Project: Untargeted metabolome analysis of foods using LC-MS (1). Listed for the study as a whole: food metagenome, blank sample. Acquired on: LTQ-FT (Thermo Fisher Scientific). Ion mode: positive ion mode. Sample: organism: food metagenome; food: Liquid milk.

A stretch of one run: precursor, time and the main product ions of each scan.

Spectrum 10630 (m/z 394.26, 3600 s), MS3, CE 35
155.304 3
166.057 4
292.113 3
335.189 100
345.442 6

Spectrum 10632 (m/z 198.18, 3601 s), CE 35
66.927 16
68.971 20
70.949 15
80.937 34
82.881 57
86.010 20
93.018 39
94.949 57
96.075 12
96.971 100
99.964 29
106.920 47
109.047 20
110.080 18
110.872 58
114.098 19
121.046 65
123.076 13
125.141 34
126.934 12
128.116 51
135.096 11
138.142 9
139.090 20
142.101 17
163.164 18
177.101 27
180.017 94

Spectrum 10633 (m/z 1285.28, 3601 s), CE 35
441.508 10
666.857 24
766.619 19
875.197 18
971.165 39
988.661 18
998.440 18
1095.255 16
1153.603 44
1161.457 72
1231.118 55
1238.745 8
1256.115 12
1262.800 89
1278.892 100

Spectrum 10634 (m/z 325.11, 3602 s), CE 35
212.177 4
268.161 100
269.160 55
271.137 2
288.940 5
307.148 12

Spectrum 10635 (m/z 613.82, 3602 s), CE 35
384.675 16
433.379 35
558.773 11
576.869 20
578.813 8
595.010 100
603.520 47

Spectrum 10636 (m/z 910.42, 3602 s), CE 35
303.134 16
512.113 20
613.580 19
742.518 39
751.944 37
762.435 46
836.455 89
868.076 100
868.924 7
870.074 20
889.121 47
889.980 24
893.174 99
900.726 7

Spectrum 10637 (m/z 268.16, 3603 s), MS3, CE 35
212.100 100
213.104 3
252.234 4

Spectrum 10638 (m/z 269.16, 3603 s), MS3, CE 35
156.987 2
211.994 40
213.097 100
253.238 11

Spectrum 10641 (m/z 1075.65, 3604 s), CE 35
866.378 100

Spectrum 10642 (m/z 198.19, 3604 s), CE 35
67.043 11
68.957 23
72.894 9
78.876 12
80.983 33
81.912 20
83.025 55
85.979 8
92.867 35
94.967 45
96.998 100
99.080 8
99.991 17
106.987 32
109.045 11
110.145 6
111.054 38
114.000 21
121.031 32
125.052 19
125.874 6
128.073 33
135.000 7
137.017 4
151.967 10
156.079 7
163.179 12
181.202 7

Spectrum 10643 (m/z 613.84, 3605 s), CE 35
162.078 45
230.204 58
525.607 100
596.465 57

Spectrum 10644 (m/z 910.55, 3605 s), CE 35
285.144 4
482.683 8
544.100 59
635.874 8
672.684 40
719.900 19
724.393 7
725.268 50
731.014 25
771.892 22
794.462 6
827.802 8
838.118 32
854.082 30
855.933 17
861.650 59
863.822 37
864.735 12
868.254 58
889.337 100
892.039 6
894.870 73
895.581 24

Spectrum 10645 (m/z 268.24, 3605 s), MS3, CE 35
212.121 100
252.258 6

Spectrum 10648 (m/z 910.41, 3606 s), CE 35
510.865 10
512.176 12
562.285 12
613.357 37
665.472 30
732.126 6
757.370 83
825.734 100
847.929 5
881.691 34
888.973 40
890.375 12
891.956 18
898.762 11

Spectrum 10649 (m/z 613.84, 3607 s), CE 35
240.937 11
315.992 7
323.305 10
325.084 7
454.277 10
462.299 6
475.042 20
485.999 51
520.315 12
548.163 17
554.735 26
567.354 32
578.124 18
584.572 36
595.229 100
596.220 28
604.805 26

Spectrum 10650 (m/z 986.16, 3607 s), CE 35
489.651 7
495.141 13
561.901 23
574.976 8
624.082 8
633.068 16
731.548 8
743.323 20
754.823 25
756.341 36
771.800 29
796.809 18
814.955 7
820.821 24
864.419 10
888.444 17
898.874 12
900.667 40
940.264 9
941.039 38
943.785 26
944.724 25
946.266 14
952.497 11
965.673 100
969.901 79
971.216 24
972.080 18

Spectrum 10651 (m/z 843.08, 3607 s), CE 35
506.979 13
552.718 40
662.143 48
715.913 38
809.599 28
820.661 13
823.985 34
824.727 100

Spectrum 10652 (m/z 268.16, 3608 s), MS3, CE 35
212.038 100
252.095 6

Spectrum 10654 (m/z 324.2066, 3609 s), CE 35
212.039 3
268.221 100

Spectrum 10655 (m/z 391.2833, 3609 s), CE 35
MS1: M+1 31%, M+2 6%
121.024 6
138.909 8
149.009 100
149.965 8
167.051 16
168.158 9
177.095 8
205.187 7
221.264 7
222.879 14
241.156 6
248.066 5
255.265 4
261.748 43
279.858 56
293.212 9
295.295 4
311.264 4
329.400 6
331.228 6
343.126 11
344.064 19
346.389 6
356.256 6
356.886 26
374.355 76
375.287 7
385.023 7

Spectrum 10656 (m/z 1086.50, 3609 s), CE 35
639.230 64
995.720 100

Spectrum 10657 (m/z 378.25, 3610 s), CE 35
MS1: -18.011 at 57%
119.088 19
127.034 14
139.104 30
141.178 11
144.993 15
146.827 17
149.168 11
154.912 12
159.154 27
186.970 12
193.184 27
199.222 12
203.165 21
213.011 20
239.226 13
247.174 23
284.957 18
287.796 12
289.092 37
301.310 15
318.301 21
325.230 11
328.860 81
343.120 61
347.239 41
356.991 26
360.018 82
361.028 100

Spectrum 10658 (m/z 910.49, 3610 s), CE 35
441.080 43
446.308 38
495.260 62
525.666 23
546.611 11
547.907 19
563.132 9
704.409 19
739.061 32
748.203 10
759.531 39
760.294 10
770.434 13
823.657 18
855.992 13
865.308 72
868.607 9
869.211 7
869.835 11
871.268 10
874.086 18
892.488 100
896.782 14

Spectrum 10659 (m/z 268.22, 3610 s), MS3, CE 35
212.173 100
252.143 7

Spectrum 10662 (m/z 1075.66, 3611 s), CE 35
567.216 39
941.993 100
972.574 28
1004.753 86
1034.528 72

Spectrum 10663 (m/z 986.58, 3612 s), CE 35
421.109 11
447.232 13
513.525 15
615.818 24
675.424 10
732.058 16
742.560 28
754.904 30
821.713 18
826.143 23
827.185 18
857.603 20
859.334 25
863.879 48
866.226 27
870.418 35
883.023 20
884.126 32
885.714 12
898.986 10
921.111 37
941.495 35
942.733 52
944.971 31
946.862 62
956.019 11
964.613 22
966.837 100

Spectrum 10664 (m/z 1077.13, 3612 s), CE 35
318.143 12
601.160 100
742.912 45
786.161 54
801.779 23
846.293 54
864.474 28
904.465 26
937.234 16
1010.509 79
1018.430 59
1035.730 17
1058.130 30
1059.052 13

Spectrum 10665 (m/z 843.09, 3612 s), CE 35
340.214 29
697.941 100
779.193 27

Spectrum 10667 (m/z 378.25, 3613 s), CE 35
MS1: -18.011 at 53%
116.929 9
130.841 14
141.063 10
142.923 10
144.879 10
161.039 13
169.132 20
177.075 16
181.005 13
187.062 16
207.226 19
219.197 13
231.127 22
236.982 9
240.843 10
269.018 9
279.150 12
288.865 34
291.192 18
295.219 16
311.345 14
329.388 13
333.131 8
336.828 16
339.853 11
343.165 47
360.235 100
361.018 80

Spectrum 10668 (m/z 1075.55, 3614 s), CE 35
776.781 15
778.814 27
830.527 7
951.188 11
1009.061 7
1041.287 100
1049.681 83

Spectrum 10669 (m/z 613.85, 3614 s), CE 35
403.433 22
452.238 21
475.405 46
493.023 10
501.197 41
528.812 18
533.091 41
539.565 9
585.605 10
591.530 100
593.930 15
595.183 46
597.120 42

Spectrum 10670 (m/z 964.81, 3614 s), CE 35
286.339 6
420.788 5
517.814 10
624.063 24
741.077 8
742.285 27
863.149 19
894.311 86
895.573 18
899.464 17
918.355 100
920.205 19
936.987 16
946.692 7

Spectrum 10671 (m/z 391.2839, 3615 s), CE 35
148.987 100
149.887 48
166.951 19
177.122 8
187.067 12
207.036 28
219.043 10
230.994 11
232.086 6
252.034 8
258.907 7
261.794 19
269.331 7
279.916 31
284.813 6
304.074 14
307.211 7
308.178 8
320.299 13
321.937 9
324.966 12
330.133 6
335.134 15
342.885 18
351.078 10
357.038 11
374.069 39
375.032 17

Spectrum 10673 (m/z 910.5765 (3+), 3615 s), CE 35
859.942 19
888.514 33
891.456 32
923.046 19
956.665 27
969.293 39
977.688 48
1119.545 23
1320.992 17
1817.859 14
1907.434 15
1916.263 38
1932.040 23
1944.133 26
1951.583 17
1952.363 20
1956.890 87
1972.131 17
1974.335 56
1976.099 19
1977.889 27
1979.180 29
1981.748 64
1985.231 100
1986.720 85
1988.067 26
1992.938 18
1998.594 18

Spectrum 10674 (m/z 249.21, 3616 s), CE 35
100.853 3
116.991 13
132.963 2
158.929 2
172.996 100
178.879 2
190.820 3
193.034 3
202.998 2
221.018 2
231.053 12

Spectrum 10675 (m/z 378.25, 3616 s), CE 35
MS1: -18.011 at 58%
113.101 5
124.877 4
126.980 8
131.077 4
144.973 9
146.976 4
149.005 6
151.047 34
153.009 9
160.895 4
181.105 11
183.034 5
193.190 8
207.102 10
233.222 8
275.262 7
287.009 6
289.015 14
309.319 14
314.378 7
328.997 18
330.059 12
342.363 35
343.158 46
347.197 11
360.146 45
361.011 100
369.273 4

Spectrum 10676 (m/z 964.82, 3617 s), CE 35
645.342 19
687.350 68
785.158 100
800.506 36
830.192 90
901.811 58
919.939 66
921.289 72
926.669 39
946.138 67

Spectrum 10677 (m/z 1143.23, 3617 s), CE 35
695.776 24
760.325 28
806.734 28
1115.988 40
1125.097 100

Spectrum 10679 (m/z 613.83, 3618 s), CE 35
267.243 53
393.986 12
406.281 8
420.918 8
422.190 16
427.054 27
433.368 31
468.402 29
503.892 18
559.569 24
562.552 66
568.998 36
577.205 13
582.148 23
586.028 11
594.846 16
596.443 100

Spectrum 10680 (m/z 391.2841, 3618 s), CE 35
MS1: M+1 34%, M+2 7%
125.088 10
135.072 11
137.070 15
148.976 100
150.070 91
151.032 11
163.001 19
171.116 25
193.113 11
203.114 7
220.919 8
225.012 9
228.925 10
231.159 15
260.137 7
261.292 15
279.133 54
280.098 68
293.314 11
304.283 13
314.920 10
324.900 10
338.918 20
343.024 32
350.992 22
356.404 23
374.386 95
375.346 46

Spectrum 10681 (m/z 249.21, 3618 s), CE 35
100.962 17
172.924 100
174.793 3
175.886 5
202.985 4
207.940 4
221.235 6
228.975 2
231.117 22

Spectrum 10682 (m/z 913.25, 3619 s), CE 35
398.803 17
489.388 27
501.684 8
505.122 6
651.915 14
669.439 7
839.054 100
865.693 10
866.478 75
877.697 23

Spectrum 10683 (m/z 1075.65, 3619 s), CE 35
1055.306 34
1056.049 9
1056.696 100
1057.499 28
1058.890 40
1060.732 27

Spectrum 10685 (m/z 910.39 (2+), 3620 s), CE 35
475.244 29
663.606 31
673.122 19
742.469 21
743.277 29
769.791 18
865.470 17
890.021 50
892.576 12
894.250 17
928.270 54
939.735 28
968.075 42
972.809 31
1006.096 57
1015.821 65
1041.775 35
1060.285 74
1125.016 57
1133.511 84
1135.855 20
1163.017 13
1164.013 36
1178.382 25
1179.992 18
1382.669 100
1718.898 17
1770.641 16

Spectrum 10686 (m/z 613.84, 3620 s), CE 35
353.664 50
367.207 73
425.398 40
458.432 29
482.427 31
484.387 73
514.861 23
537.142 51
567.337 53
581.124 21
596.518 100

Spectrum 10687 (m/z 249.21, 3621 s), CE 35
114.868 24
116.935 7
133.062 3
158.937 2
172.890 100
174.967 11
193.131 3
206.988 5
221.130 3
230.993 15

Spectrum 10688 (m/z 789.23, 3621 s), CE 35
284.875 30
591.608 16
597.044 59
642.690 15
693.139 58
740.234 100
757.247 16
773.906 70

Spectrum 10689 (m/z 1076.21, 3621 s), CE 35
396.860 5
625.664 32
632.870 7
743.599 27
754.191 34
786.110 16
806.428 27
826.569 13
863.822 87
920.265 15
960.914 20
977.961 9
1042.597 14
1045.867 26
1052.164 44
1054.032 5
1054.980 83
1056.883 100
1060.002 25
1072.047 11

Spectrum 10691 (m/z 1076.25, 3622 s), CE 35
512.241 13
557.305 3
617.386 3
625.415 2
684.083 6
726.193 4
731.880 9
740.314 10
742.542 6
753.970 8
785.602 12
792.354 11
817.393 3
857.981 8
863.501 3
898.910 5
908.400 8
921.699 12
970.429 26
980.151 5
994.468 16
1021.959 7
1034.549 9
1035.687 9
1037.316 11
1041.546 5
1047.709 4
1054.686 100

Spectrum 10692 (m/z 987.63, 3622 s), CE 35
410.171 33
456.259 9
619.379 49
622.358 11
624.276 26
669.527 26
779.553 100
969.067 84

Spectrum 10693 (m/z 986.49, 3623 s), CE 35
528.118 11
634.891 7
742.579 41
755.259 46
825.934 22
887.969 100
898.850 12
941.840 6
968.984 15
